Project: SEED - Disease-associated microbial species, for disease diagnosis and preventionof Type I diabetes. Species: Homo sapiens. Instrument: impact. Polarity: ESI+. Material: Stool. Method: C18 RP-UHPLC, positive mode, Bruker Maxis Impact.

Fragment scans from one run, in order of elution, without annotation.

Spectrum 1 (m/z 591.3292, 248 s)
- 126.094;27
- 166.090;31
- 180.106;20
- 303.176;16
- 343.172;364
- 344.179;318
- 345.188;552
- 346.191;45
- 466.243;16
- 467.249;17
- 468.259;51
- 469.265;48
- 470.274;999
- 471.278;126
- 589.327;17
- 591.330;64

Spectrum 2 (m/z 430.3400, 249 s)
- 100.078;26
- 107.088;6
- 121.104;10
- 125.098;7
- 128.073;219
- 129.075;15
- 133.089;8
- 135.120;9
- 140.109;15
- 145.107;8
- 147.121;13
- 156.106;18
- 159.120;10
- 161.135;41
- 162.141;7
- 173.134;8
- 233.083;14
- 255.216;30
- 273.227;37
- 274.230;7
- 412.330;11
- 430.340;999

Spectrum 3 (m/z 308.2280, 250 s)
- 122.063;42
- 123.070;23
- 136.078;53
- 137.085;17
- 150.095;9
- 178.126;24
- 179.134;106
- 180.139;11
- 192.142;38
- 206.158;12
- 262.221;125
- 263.225;21
- 272.207;11
- 290.217;749
- 291.221;137
- 292.225;15
- 308.228;999

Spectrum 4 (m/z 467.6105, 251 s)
- 87.045;100
- 89.062;303
- 124.084;125
- 125.099;105
- 133.089;339
- 141.068;100
- 149.098;121
- 159.121;95
- 166.095;81
- 177.115;189
- 195.103;80
- 215.131;282
- 225.078;112
- 247.093;88
- 267.124;99
- 345.152;999
- 346.152;191
- 349.167;84
- 429.268;80
- 465.215;260
- 465.253;593
- 465.286;463

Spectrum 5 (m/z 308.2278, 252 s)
- 122.062;48
- 123.070;29
- 136.078;74
- 137.084;18
- 150.095;12
- 178.126;22
- 179.134;114
- 180.139;16
- 192.142;45
- 193.147;8
- 206.159;15
- 262.222;120
- 263.225;19
- 272.205;7
- 290.217;707
- 291.220;123
- 292.224;16
- 308.228;999

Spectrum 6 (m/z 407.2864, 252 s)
- 105.072;184
- 119.088;189
- 133.104;272
- 145.104;459
- 147.120;280
- 157.105;231
- 159.120;339
- 161.136;343
- 185.136;204
- 197.136;231
- 199.152;290
- 213.168;809
- 231.179;344
- 245.157;201
- 307.248;405
- 325.259;440
- 335.243;404
- 343.270;357
- 353.253;999
- 354.258;264
- 371.265;527
- 372.269;171

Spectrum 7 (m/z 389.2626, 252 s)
- 95.086;16
- 107.087;14
- 119.087;16
- 123.081;14
- 131.089;22
- 133.104;25
- 145.104;29
- 157.104;16
- 159.119;14
- 161.134;16
- 189.112;14
- 197.138;17
- 199.152;22
- 213.169;18
- 217.084;165
- 218.088;20
- 235.097;47
- 247.092;18
- 353.253;38
- 387.240;29
- 387.278;17
- 389.258;999

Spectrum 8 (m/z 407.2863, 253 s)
- 107.087;220
- 109.103;210
- 121.104;216
- 133.104;344
- 145.104;511
- 147.120;355
- 157.104;279
- 159.120;374
- 161.137;324
- 185.136;219
- 197.135;259
- 199.153;341
- 213.168;961
- 231.180;271
- 307.247;448
- 325.259;533
- 335.241;484
- 343.269;327
- 353.254;999
- 354.258;230
- 371.265;447
- 405.239;374

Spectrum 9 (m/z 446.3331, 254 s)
- 100.077;26
- 123.083;16
- 125.098;24
- 128.073;67
- 139.078;32
- 151.079;13
- 156.105;13
- 160.101;16
- 161.135;40
- 167.074;25
- 171.106;13
- 189.115;15
- 227.132;35
- 233.084;28
- 245.142;37
- 271.210;44
- 273.227;17
- 410.313;19
- 428.324;999
- 429.328;346
- 430.338;359
- 431.342;72

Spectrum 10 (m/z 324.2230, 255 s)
- 95.050;33
- 95.087;36
- 105.072;34
- 107.086;53
- 119.087;46
- 121.102;42
- 123.047;43
- 131.085;32
- 137.100;40
- 138.057;131
- 145.104;36
- 194.121;81
- 195.130;89
- 196.134;34
- 208.135;46
- 250.144;34
- 278.215;120
- 305.227;56
- 306.211;796
- 307.217;169
- 322.176;71
- 324.223;999

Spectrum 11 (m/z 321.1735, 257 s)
- 91.055;103
- 95.086;92
- 105.036;148
- 107.090;98
- 111.082;99
- 118.067;85
- 131.089;83
- 138.094;89
- 149.056;81
- 175.078;83
- 203.072;679
- 217.083;91
- 245.081;160
- 303.166;84
- 304.195;109
- 305.229;101
- 306.211;167
- 319.124;80
- 319.161;108
- 319.204;118
- 319.237;109
- 321.172;999

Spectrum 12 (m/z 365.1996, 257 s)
- 93.073;71
- 95.088;84
- 105.034;84
- 105.073;70
- 108.086;66
- 145.105;65
- 149.062;136
- 156.101;82
- 159.047;68
- 163.077;93
- 166.089;87
- 180.106;181
- 217.128;78
- 263.088;141
- 347.182;85
- 349.195;79
- 349.250;91
- 350.227;72
- 363.183;268
- 363.218;389
- 363.274;95
- 365.200;999

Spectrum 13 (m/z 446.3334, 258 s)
- 100.077;18
- 109.103;18
- 121.103;18
- 125.099;24
- 128.073;180
- 139.078;54
- 156.105;47
- 158.120;17
- 160.100;23
- 161.135;52
- 167.074;18
- 227.133;43
- 233.083;42
- 245.143;22
- 255.214;24
- 271.213;54
- 273.226;53
- 428.324;999
- 429.327;326
- 430.336;170
- 431.343;30
- 443.259;21

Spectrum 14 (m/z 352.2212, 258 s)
- 149.064;24
- 194.122;23
- 195.098;19
- 206.122;23
- 220.136;19
- 260.205;34
- 270.192;21
- 272.205;19
- 288.202;232
- 289.204;42
- 291.125;53
- 304.195;43
- 316.195;465
- 317.198;92
- 322.205;97
- 333.210;96
- 334.208;352
- 335.212;64
- 350.171;33
- 350.206;40
- 350.240;24
- 352.222;999

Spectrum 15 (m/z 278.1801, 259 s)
- 69.072;135
- 86.098;737
- 91.054;94
- 97.067;86
- 103.055;88
- 107.087;164
- 112.078;619
- 119.087;81
- 123.045;177
- 127.114;99
- 131.052;374
- 133.070;80
- 133.104;95
- 136.078;79
- 147.085;201
- 149.063;519
- 168.142;539
- 192.177;107
- 193.087;111
- 260.168;117
- 260.204;113
- 278.181;999

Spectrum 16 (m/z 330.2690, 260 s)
- 95.087;216
- 100.114;173
- 105.036;203
- 107.088;128
- 121.102;143
- 125.061;490
- 127.114;219
- 130.124;780
- 131.088;116
- 133.105;140
- 142.163;164
- 144.140;396
- 147.120;145
- 149.061;679
- 149.098;163
- 163.115;207
- 180.141;251
- 181.125;118
- 191.109;255
- 196.137;119
- 198.152;519
- 209.120;999

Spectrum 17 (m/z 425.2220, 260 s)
- 107.086;55
- 111.082;59
- 123.083;68
- 125.097;81
- 143.075;61
- 149.099;61
- 157.089;113
- 209.083;516
- 210.086;67
- 213.116;110
- 217.146;101
- 227.131;117
- 231.128;78
- 245.145;75
- 251.179;101
- 265.110;104
- 422.232;67
- 422.265;59
- 422.300;64
- 423.209;172
- 423.241;364
- 425.222;999

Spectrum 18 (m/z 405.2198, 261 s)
- 83.087;220
- 111.082;204
- 123.082;197
- 157.089;271
- 159.120;173
- 175.099;251
- 189.117;181
- 197.136;298
- 213.116;672
- 213.167;496
- 217.112;171
- 227.132;410
- 231.125;268
- 243.142;296
- 245.145;243
- 307.247;699
- 325.257;381
- 335.243;295
- 353.253;999
- 354.255;169
- 371.263;215
- 403.272;199

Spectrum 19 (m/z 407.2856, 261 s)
- 133.103;128
- 145.103;226
- 147.119;203
- 157.103;157
- 159.120;215
- 171.119;139
- 185.135;138
- 197.136;317
- 199.151;164
- 211.152;157
- 213.167;625
- 214.170;118
- 225.167;122
- 227.135;172
- 243.142;294
- 307.247;675
- 308.251;178
- 325.258;313
- 335.243;340
- 353.254;999
- 354.257;270
- 371.263;260

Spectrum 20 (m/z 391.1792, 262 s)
- 83.087;102
- 109.103;104
- 111.083;95
- 125.098;121
- 145.103;178
- 147.120;123
- 149.135;92
- 159.119;120
- 197.136;146
- 203.132;117
- 211.151;139
- 217.149;101
- 231.127;106
- 245.142;125
- 307.248;139
- 335.241;131
- 353.253;385
- 354.257;125
- 357.284;154
- 371.264;110
- 389.200;125
- 391.180;999

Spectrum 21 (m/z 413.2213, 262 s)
- 125.098;52
- 131.088;88
- 147.117;54
- 149.061;62
- 149.099;76
- 159.118;68
- 163.116;51
- 167.110;50
- 189.118;48
- 197.082;60
- 203.131;82
- 206.157;75
- 207.139;57
- 211.099;67
- 245.142;56
- 291.124;73
- 351.145;76
- 410.232;49
- 411.178;95
- 411.245;92
- 411.282;179
- 413.221;999

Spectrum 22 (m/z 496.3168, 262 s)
- 114.092;50
- 121.104;40
- 125.098;38
- 161.136;195
- 162.139;41
- 167.111;36
- 245.143;35
- 255.214;131
- 311.086;57
- 353.184;178
- 354.187;38
- 380.336;103
- 398.348;802
- 399.352;235
- 400.353;40
- 416.360;383
- 417.360;129
- 451.251;40
- 478.309;36
- 493.282;147
- 494.284;94
- 496.317;999

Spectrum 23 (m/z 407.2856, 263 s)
- 131.088;136
- 133.103;135
- 145.103;230
- 147.119;237
- 157.104;194
- 159.119;227
- 161.135;141
- 171.120;133
- 185.134;142
- 197.136;315
- 199.151;204
- 211.152;142
- 213.167;723
- 225.168;141
- 243.142;287
- 307.247;641
- 308.250;174
- 325.258;285
- 335.242;310
- 353.253;999
- 354.256;260
- 371.264;237

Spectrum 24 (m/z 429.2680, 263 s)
- 93.071;45
- 107.086;32
- 123.083;34
- 125.096;43
- 135.081;39
- 136.077;240
- 138.094;81
- 151.114;36
- 161.135;84
- 171.118;39
- 231.058;44
- 249.065;42
- 255.213;44
- 273.227;109
- 353.250;35
- 409.226;43
- 410.311;167
- 411.314;52
- 426.224;134
- 427.203;300
- 427.271;155
- 429.268;999

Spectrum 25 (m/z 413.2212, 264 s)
- 93.071;18
- 95.087;24
- 105.071;31
- 109.068;24
- 131.086;40
- 133.103;22
- 145.105;19
- 149.099;24
- 153.091;17
- 161.136;22
- 206.157;20
- 224.169;17
- 227.130;19
- 245.144;22
- 291.127;29
- 351.146;35
- 393.275;24
- 410.271;27
- 411.170;62
- 411.204;121
- 411.275;64
- 413.221;999

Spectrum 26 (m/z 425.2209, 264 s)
- 107.087;59
- 125.096;61
- 136.078;193
- 145.104;58
- 147.118;55
- 161.134;64
- 209.083;65
- 227.138;52
- 243.143;64
- 245.075;54
- 255.214;61
- 273.225;125
- 301.196;58
- 307.246;61
- 351.223;70
- 353.252;160
- 410.311;132
- 422.271;101
- 423.207;224
- 423.242;220
- 423.281;123
- 425.222;999

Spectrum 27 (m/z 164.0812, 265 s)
- 77.040;221
- 95.050;285
- 96.054;16
- 105.037;999
- 106.040;80

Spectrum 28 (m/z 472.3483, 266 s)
- 109.103;30
- 119.087;39
- 121.104;26
- 123.082;31
- 135.083;55
- 135.118;29
- 147.119;34
- 149.100;33
- 151.113;27
- 163.079;32
- 233.082;369
- 234.089;46
- 255.213;26
- 261.114;999
- 262.118;129
- 263.117;38
- 273.227;55
- 429.263;48
- 469.243;68
- 469.311;37
- 470.256;43
- 470.337;43

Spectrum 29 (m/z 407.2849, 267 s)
- 107.087;311
- 121.103;325
- 145.103;684
- 147.119;346
- 149.099;630
- 157.104;310
- 159.120;535
- 161.134;299
- 197.135;449
- 199.150;299
- 211.151;431
- 213.167;570
- 307.246;290
- 323.241;607
- 325.256;528
- 341.253;617
- 351.235;508
- 353.253;999
- 369.249;719
- 371.264;408
- 405.199;445
- 405.229;625

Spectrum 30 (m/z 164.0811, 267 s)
- 77.040;180
- 95.051;326
- 96.053;61
- 105.038;999
- 106.039;140
- 107.088;52
- 145.017;44

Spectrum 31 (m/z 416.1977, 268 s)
- 89.062;47
- 99.045;76
- 105.035;177
- 107.088;49
- 109.102;43
- 112.077;70
- 119.088;50
- 121.102;45
- 125.098;56
- 135.082;51
- 145.053;45
- 147.119;46
- 149.062;999
- 149.098;47
- 150.066;99
- 159.120;51
- 161.133;44
- 233.108;45
- 249.146;36
- 383.299;38
- 414.291;64
- 414.343;218

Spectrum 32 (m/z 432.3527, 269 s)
- 95.087;47
- 107.087;52
- 109.101;60
- 112.078;142
- 119.087;54
- 125.097;74
- 133.104;49
- 145.101;48
- 147.119;60
- 161.134;62
- 245.145;62
- 255.176;49
- 273.227;64
- 337.261;67
- 355.270;78
- 363.277;61
- 381.283;89
- 390.307;56
- 414.343;999
- 415.347;282
- 430.336;90
- 432.352;209

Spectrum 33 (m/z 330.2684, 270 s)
- 67.056;51
- 81.071;46
- 93.071;54
- 95.087;65
- 105.035;43
- 107.087;83
- 109.103;666
- 110.107;58
- 124.115;95
- 125.098;122
- 134.099;40
- 135.083;61
- 149.062;48
- 152.109;388
- 153.093;317
- 158.157;110
- 168.141;132
- 170.120;999
- 171.123;79
- 186.151;116
- 188.131;423
- 312.259;64

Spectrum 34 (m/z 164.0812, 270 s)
- 77.040;195
- 78.043;17
- 95.051;255
- 96.054;19
- 105.036;999
- 106.039;83

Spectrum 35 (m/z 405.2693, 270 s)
- 105.072;108
- 107.087;123
- 145.103;185
- 147.119;153
- 149.099;334
- 157.104;99
- 159.119;179
- 171.118;117
- 197.135;178
- 215.146;113
- 243.141;176
- 258.106;100
- 305.233;161
- 323.241;556
- 324.245;148
- 333.221;98
- 341.251;411
- 351.237;322
- 369.247;999
- 370.253;263
- 387.259;252
- 403.213;152

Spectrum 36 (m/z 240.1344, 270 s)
- 77.040;36
- 95.050;53
- 105.035;999
- 106.039;101
- 163.078;236
- 164.081;37

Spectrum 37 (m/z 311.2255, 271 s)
- 81.070;200
- 93.070;239
- 95.087;267
- 105.035;428
- 105.072;236
- 107.086;232
- 109.102;250
- 119.087;185
- 121.103;241
- 125.098;208
- 133.101;206
- 137.098;160
- 149.064;207
- 151.114;273
- 191.062;189
- 197.014;204
- 215.027;270
- 291.210;167
- 291.246;448
- 293.216;221
- 309.207;563
- 309.258;999

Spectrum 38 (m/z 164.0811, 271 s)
- 77.040;185
- 78.044;25
- 95.050;243
- 96.054;21
- 105.036;999
- 106.039;89

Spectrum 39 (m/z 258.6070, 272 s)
- 77.041;28
- 95.051;32
- 105.035;999
- 106.038;115
- 112.992;17
- 115.009;13
- 131.004;15
- 133.017;16
- 151.032;17
- 160.994;74
- 163.078;420
- 164.081;53
- 179.005;180
- 191.062;25
- 197.015;257
- 198.017;28
- 209.075;12
- 211.033;16
- 215.026;346
- 216.027;27
- 229.042;32
- 233.036;19

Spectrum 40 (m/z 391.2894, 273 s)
- 107.088;18
- 119.087;16
- 133.103;22
- 145.103;26
- 147.119;25
- 159.119;22
- 165.072;101
- 166.080;268
- 167.083;30
- 171.119;14
- 187.110;13
- 193.078;28
- 199.152;20
- 201.049;999
- 202.053;141
- 203.047;316
- 204.050;40
- 213.166;22
- 353.252;25
- 355.268;67
- 356.271;14
- 371.266;16

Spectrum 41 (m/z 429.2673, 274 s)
- 95.087;55
- 107.085;36
- 123.082;120
- 125.098;104
- 133.103;28
- 146.028;54
- 147.117;31
- 151.078;48
- 153.095;29
- 159.119;29
- 171.103;36
- 187.101;34
- 189.116;57
- 227.131;192
- 243.129;47
- 245.142;79
- 355.267;37
- 413.219;42
- 426.249;29
- 426.303;31
- 427.272;999
- 429.267;826

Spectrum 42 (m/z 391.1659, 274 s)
- 165.072;113
- 166.080;317
- 167.083;46
- 193.079;33
- 201.049;999
- 202.053;136
- 203.046;343
- 204.049;45
- 335.241;12
- 353.252;28
- 371.264;16

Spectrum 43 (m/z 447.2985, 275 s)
- 81.071;12
- 95.087;18
- 97.101;13
- 107.087;16
- 109.103;16
- 123.082;42
- 125.098;41
- 141.095;14
- 151.076;17
- 171.105;28
- 189.115;22
- 215.025;21
- 227.131;117
- 228.133;16
- 243.125;24
- 245.142;49
- 261.112;22
- 335.188;15
- 413.224;37
- 428.311;23
- 445.265;39
- 447.298;999

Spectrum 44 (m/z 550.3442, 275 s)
- 144.067;128
- 162.078;240
- 163.080;86
- 261.113;110
- 295.091;122
- 313.100;131
- 331.067;166
- 353.253;81
- 388.290;999
- 389.294;294
- 390.302;152
- 407.263;107
- 425.278;82
- 442.300;81
- 455.285;79
- 457.179;144
- 502.324;78
- 532.333;116
- 533.319;133
- 534.340;78
- 548.402;183
- 550.345;687

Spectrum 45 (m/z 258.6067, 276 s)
- 77.040;25
- 95.050;36
- 105.035;916
- 106.039;99
- 112.991;31
- 131.003;35
- 133.020;29
- 149.013;30
- 151.030;28
- 160.994;200
- 163.078;370
- 164.082;36
- 179.005;421
- 180.008;33
- 191.063;51
- 197.015;763
- 198.018;55
- 207.056;23
- 209.073;39
- 215.025;999
- 216.029;102
- 233.037;59

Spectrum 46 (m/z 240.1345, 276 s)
- 59.051;11
- 77.040;37
- 79.055;13
- 95.050;59
- 105.035;999
- 106.038;102
- 123.045;20
- 163.077;227
- 164.081;28

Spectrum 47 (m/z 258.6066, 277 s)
- 77.040;22
- 95.051;42
- 105.035;999
- 106.038;107
- 112.992;31
- 115.008;21
- 123.046;25
- 131.005;38
- 133.020;25
- 160.993;161
- 163.078;318
- 164.082;56
- 173.051;26
- 179.005;433
- 180.008;30
- 191.062;44
- 197.015;658
- 198.019;64
- 207.058;21
- 215.026;886
- 216.029;75
- 233.039;63

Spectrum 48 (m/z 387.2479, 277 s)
- 105.036;71
- 107.088;112
- 121.102;55
- 125.097;154
- 133.104;63
- 145.101;64
- 147.119;71
- 159.119;72
- 163.076;70
- 165.072;90
- 166.080;278
- 171.107;68
- 201.049;999
- 202.052;114
- 203.047;88
- 211.148;52
- 223.148;54
- 305.232;62
- 323.242;72
- 351.238;95
- 353.248;54
- 369.244;63

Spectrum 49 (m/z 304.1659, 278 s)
- 80.051;85
- 105.035;282
- 160.992;94
- 179.003;422
- 191.062;182
- 197.015;685
- 209.074;129
- 213.082;104
- 215.025;999
- 216.032;77
- 217.078;78
- 229.079;186
- 231.094;289
- 233.037;84
- 247.089;249
- 251.099;128
- 253.114;94
- 269.109;563
- 271.127;114
- 287.120;707
- 288.124;107
- 295.091;133

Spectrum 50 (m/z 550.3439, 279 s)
- 144.068;105
- 162.078;233
- 163.078;196
- 261.113;99
- 353.251;81
- 387.210;160
- 388.289;999
- 389.294;313
- 390.302;98
- 407.262;94
- 437.274;78
- 443.201;247
- 443.289;76
- 455.287;96
- 497.293;71
- 515.312;71
- 532.337;83
- 533.321;191
- 547.296;82
- 547.364;123
- 548.359;86
- 550.342;634

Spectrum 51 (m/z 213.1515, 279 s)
- 67.056;100
- 77.040;168
- 79.055;292
- 81.071;383
- 91.055;316
- 93.072;398
- 95.048;126
- 95.087;180
- 97.065;93
- 105.036;999
- 105.070;176
- 106.044;57
- 107.085;194
- 117.071;87
- 119.088;80
- 129.068;60
- 131.087;114
- 133.103;139
- 135.116;105
- 149.061;467
- 150.065;135
- 159.120;69

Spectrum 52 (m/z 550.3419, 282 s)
- 144.067;158
- 147.118;62
- 162.078;311
- 353.255;82
- 371.266;73
- 388.288;999
- 389.292;325
- 391.266;121
- 407.263;80
- 425.274;92
- 443.289;99
- 455.287;121
- 479.283;79
- 497.295;92
- 515.309;95
- 532.332;126
- 533.320;235
- 534.331;75
- 547.367;181
- 548.338;114
- 548.396;315
- 550.343;859

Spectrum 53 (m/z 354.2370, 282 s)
- 79.056;221
- 95.088;221
- 105.035;188
- 117.072;227
- 121.102;255
- 123.118;497
- 129.071;209
- 131.086;375
- 133.102;220
- 145.103;262
- 147.119;239
- 151.078;193
- 157.103;250
- 169.076;353
- 170.078;282
- 289.234;198
- 307.243;801
- 334.277;337
- 335.276;206
- 351.215;190
- 352.222;359
- 354.235;999

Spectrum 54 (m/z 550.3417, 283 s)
- 144.067;186
- 162.078;336
- 353.247;73
- 388.289;999
- 389.290;305
- 391.266;100
- 407.262;63
- 419.258;64
- 425.275;89
- 437.274;87
- 455.283;128
- 479.282;70
- 497.297;89
- 514.323;70
- 515.307;94
- 532.333;101
- 533.321;242
- 534.331;70
- 547.294;99
- 547.355;158
- 548.385;170
- 550.343;816

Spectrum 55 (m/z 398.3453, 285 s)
- 97.103;24
- 98.098;16
- 105.071;13
- 109.103;14
- 125.098;24
- 133.103;12
- 135.080;13
- 135.119;12
- 142.160;16
- 147.117;12
- 153.091;12
- 155.071;18
- 157.103;12
- 171.107;15
- 173.084;13
- 189.114;23
- 221.085;13
- 227.132;45
- 245.073;11
- 319.155;12
- 396.292;18
- 398.346;999

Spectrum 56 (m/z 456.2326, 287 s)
- 83.088;35
- 95.087;44
- 97.102;58
- 107.087;59
- 125.098;159
- 153.092;41
- 171.104;126
- 189.115;197
- 211.096;748
- 212.100;62
- 245.074;33
- 245.141;378
- 246.144;41
- 267.123;812
- 268.127;111
- 285.128;41
- 453.287;187
- 453.337;41
- 454.198;45
- 454.288;101
- 454.337;96
- 456.232;999

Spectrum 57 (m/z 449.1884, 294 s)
- 99.081;118
- 104.051;139
- 124.088;536
- 128.145;183
- 133.066;115
- 134.061;393
- 150.056;530
- 154.099;225
- 162.129;130
- 186.034;171
- 204.045;999
- 216.140;386
- 217.147;163
- 218.155;248
- 225.115;217
- 232.134;105
- 278.141;831
- 279.144;158
- 289.080;100
- 326.108;164
- 447.272;204
- 449.187;927

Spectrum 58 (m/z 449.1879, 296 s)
- 95.060;133
- 109.103;117
- 124.087;325
- 134.061;245
- 136.088;116
- 137.058;181
- 150.056;232
- 154.099;458
- 154.124;262
- 172.135;499
- 204.045;490
- 213.166;133
- 216.141;204
- 218.153;142
- 225.115;118
- 234.224;116
- 278.141;438
- 379.302;197
- 391.299;163
- 397.312;142
- 447.272;999
- 449.186;659

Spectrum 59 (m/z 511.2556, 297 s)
- 95.087;25
- 111.084;26
- 121.103;38
- 123.082;28
- 131.073;37
- 135.085;24
- 145.100;24
- 147.119;31
- 149.062;23
- 153.094;26
- 159.118;24
- 167.074;24
- 261.113;50
- 285.104;41
- 323.150;35
- 387.208;49
- 492.350;23
- 508.339;86
- 509.272;109
- 509.314;118
- 509.357;86
- 511.256;999

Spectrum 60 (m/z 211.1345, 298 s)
- 77.038;65
- 79.055;65
- 91.054;64
- 95.049;102
- 97.067;46
- 105.035;999
- 106.037;60
- 107.085;54
- 149.061;347
- 150.066;63
- 157.106;39

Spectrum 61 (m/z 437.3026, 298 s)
- 109.102;128
- 121.103;92
- 123.055;362
- 124.087;92
- 131.085;65
- 133.102;70
- 141.067;511
- 142.160;83
- 149.100;74
- 159.118;89
- 204.043;200
- 209.112;63
- 230.156;74
- 417.273;71
- 418.335;247
- 419.295;146
- 434.230;73
- 434.274;125
- 434.306;87
- 435.274;867
- 435.329;76
- 437.304;999

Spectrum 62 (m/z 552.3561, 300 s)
- 144.066;48
- 162.077;108
- 261.111;56
- 290.211;173
- 303.233;40
- 335.185;42
- 355.266;55
- 372.294;66
- 382.258;76
- 390.302;225
- 391.307;58
- 409.276;74
- 439.290;53
- 499.306;41
- 534.345;196
- 535.341;113
- 549.307;141
- 549.375;255
- 550.276;62
- 550.315;122
- 550.375;143
- 552.356;999

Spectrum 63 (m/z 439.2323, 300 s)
- 93.069;61
- 95.085;57
- 109.102;51
- 123.056;124
- 131.086;62
- 133.102;53
- 141.067;546
- 143.087;69
- 145.104;52
- 149.060;121
- 149.133;53
- 157.103;52
- 159.120;67
- 201.130;72
- 401.312;61
- 418.335;271
- 419.333;137
- 436.278;163
- 436.344;205
- 437.220;127
- 437.302;656
- 439.233;999
